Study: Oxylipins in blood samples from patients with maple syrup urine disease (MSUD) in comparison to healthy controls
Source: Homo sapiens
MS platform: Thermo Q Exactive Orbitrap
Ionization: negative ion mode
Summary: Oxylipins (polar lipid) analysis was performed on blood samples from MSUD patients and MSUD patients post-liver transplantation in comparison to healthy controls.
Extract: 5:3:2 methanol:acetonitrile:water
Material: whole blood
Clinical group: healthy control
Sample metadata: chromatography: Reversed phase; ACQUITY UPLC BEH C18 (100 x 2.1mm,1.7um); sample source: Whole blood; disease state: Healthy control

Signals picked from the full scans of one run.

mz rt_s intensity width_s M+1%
588.254 298 1.2e5 4 32
666.363 298 8.1e4 5 31
696.305 299 1.1e5 4 33
624.305 299 1.1e5 4 -
141.588 299 7.7e4 3 -
658.374 299 7.0e4 5 -
665.387 299 5.6e4 9 -
113.070 299 5.5e4 3 -
582.237 299 5.2e4 3 -
650.309 299 5.1e4 4 -
638.277 299 1.2e5 4 47
510.236 299 5.5e4 4 -
508.753 299 5.4e4 3 63
591.350 299 4.6e4 8 -
702.322 300 2.5e5 4 34
618.310 300 2.3e5 3 37
680.327 300 1.4e5 4 45
568.326 300 1.2e5 6 -
669.296 300 4.7e4 3 -
431.317 300 4.7e4 3 -
682.430 300 1.7e5 3 38
517.390 300 1.5e5 3 38
592.362 300 1.1e5 3 45
394.273 300 9.9e4 3 -
752.894 300 7.6e4 3 54
508.331 300 4.6e4 3 -
451.307 300 4.4e4 3 -
666.399 301 4.4e5 4 33
522.284 301 3.8e5 3 26
610.373 301 2.2e5 6 28
664.384 301 1.4e5 10 -
646.373 301 1.1e5 8 44
365.270 301 1.0e5 3 -
562.315 301 9.5e4 8 31
519.225 301 8.0e4 4 50
299.202 301 6.9e4 3 -
429.286 301 5.2e4 3 -
552.321 301 5.0e4 4 -
678.399 301 4.9e4 20 -
680.378 301 3.9e5 3 38
